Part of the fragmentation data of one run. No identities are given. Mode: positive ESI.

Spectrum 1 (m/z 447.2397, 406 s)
mz,intensity
402.2490,999
430.2032,919
431.1597,764
289.1924,502
429.2248,360
360.3493,215
307.2155,213
141.1602,146
151.0630,135
403.3007,109
389.2338,104
99.0941,88
361.0915,86
387.0390,77
167.0029,74
419.2880,73
405.2524,70
372.4210,69
374.2883,64
345.2837,61
316.3371,59
148.9914,56

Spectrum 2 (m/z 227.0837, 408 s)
mz,intensity
209.1938,999
191.1572,351
210.2278,247
169.0541,146
167.1764,141
199.1612,60
151.0497,53
181.2240,49
141.0269,46
157.0900,43
95.0689,42
111.0254,39
167.8028,37
135.1624,37
129.0683,35
197.1800,27
155.9469,25
193.1831,20
181.9536,18
152.9623,14
120.9968,11

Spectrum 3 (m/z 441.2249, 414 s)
mz,intensity
423.4083,999
396.4028,477
424.3784,410
269.2371,381
381.1615,360
378.3558,345
383.3898,337
307.2021,287
325.2602,260
283.3490,258
367.3405,249
338.2810,245
339.2668,197
196.1455,157
210.2423,155
353.3747,153
111.0696,134
209.1833,132
253.1862,126
211.1137,125
279.3435,120
228.1624,118

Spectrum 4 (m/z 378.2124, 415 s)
mz,intensity
361.2743,999
301.2125,369
333.2990,247
101.0518,242
115.0688,198
294.3208,137
318.2737,85
211.1670,83
102.1297,72
315.3159,65
348.2406,63
265.2985,48
192.0313,48
99.0820,44
163.1920,41
188.1815,40
207.2441,37
123.0845,35
334.3261,33
217.1921,32
332.3380,31
97.0379,29

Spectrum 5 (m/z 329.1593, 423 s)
mz,intensity
98.9839,999
255.1197,368
111.0440,186
174.9923,141
129.0541,139
226.8848,121
201.1134,91
101.0592,76
131.0172,70
245.0854,68
123.0413,65
197.1132,63
214.9903,53
310.0108,53
325.8882,52
270.1272,50
166.2130,50
155.0936,44

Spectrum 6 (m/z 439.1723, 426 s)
mz,intensity
421.4316,999
422.4673,712
394.3586,624
381.4590,586
420.3802,404
379.4444,356
383.2327,258
395.1382,232
212.0748,216
317.3447,196
392.7645,177
376.3830,163
429.9094,140
197.0508,137
362.3463,136
311.2307,134
364.3389,126
279.1077,103
249.1340,97
341.1707,95
239.0023,89
407.2398,87

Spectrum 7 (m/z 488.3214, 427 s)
mz,intensity
401.3065,999
471.4699,402
376.3727,126
444.2155,100
123.0187,98
443.3955,94
115.1329,80
318.7227,78
139.0320,67
459.0331,55
371.3804,52
243.2729,52
321.0737,47
402.4300,46
181.1113,45
452.3031,45
216.0632,43
362.3186,40
408.9435,39
368.1023,39
387.4355,37
124.9964,36

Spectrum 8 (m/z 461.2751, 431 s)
mz,intensity
359.1817,999
443.3907,445
444.4060,355
452.8870,293
388.2251,263
403.3911,195
358.3191,174
271.2647,168
387.2994,142
417.4423,136
429.7048,111
360.2155,111
402.3107,103
386.4668,74
171.1935,68
183.0928,61
401.2340,57
418.4052,54
244.9987,54
376.4348,54
385.4007,52
296.3361,51

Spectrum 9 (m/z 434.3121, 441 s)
mz,intensity
376.3264,999
389.2332,361
388.4117,281
387.2837,78
416.3867,72
371.3435,59
417.3302,55
402.4265,45
374.2339,24
268.2234,23
425.3898,22
331.3138,19
281.2879,17
377.2679,16
201.1248,16
105.9971,15
370.3628,14
362.1829,14
415.4367,13
335.4085,13
332.3242,12
405.4774,12

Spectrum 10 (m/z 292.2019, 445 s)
mz,intensity
209.0725,999
274.2050,396
210.1454,341
275.2340,311
218.1216,49
232.1772,44
207.0819,44
159.0553,43
247.2419,40
256.1603,38
219.1822,36
236.2005,35
138.1793,34
125.0956,32
151.0893,27
171.0100,24
127.1380,22
273.2834,21
145.1874,16
217.1361,16
150.0593,14
206.1484,12

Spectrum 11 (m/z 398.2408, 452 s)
mz,intensity
380.2820,999
381.2682,517
226.2674,137
389.9388,132
307.2872,119
335.8070,99
383.4007,98
323.3845,91
366.3698,91
283.2894,78
326.3149,77
358.9550,74
228.1215,74
109.0728,67
353.3772,65
338.2950,59
266.1182,55
234.2533,55
328.1929,48
239.2822,46
297.2039,43
127.0296,43

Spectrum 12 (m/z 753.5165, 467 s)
mz,intensity
377.2628,999
376.2592,612
378.2650,565
684.4417,43
267.7150,36
317.2842,34
150.0055,34
409.6760,33
460.2692,33
277.0021,32
103.9507,31
498.7654,31
166.0681,30
112.0684,30

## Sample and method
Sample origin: Homo sapiens
Acquired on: LTQ Orbitrap Velos
Sample: time: 12 h; material: primary lung fibroblasts; method: lipidomics LC-MS/MS, positive mode, HSS T3, LTQ Orbitrap Velos; treatment: icMERS-CoV infection
Study: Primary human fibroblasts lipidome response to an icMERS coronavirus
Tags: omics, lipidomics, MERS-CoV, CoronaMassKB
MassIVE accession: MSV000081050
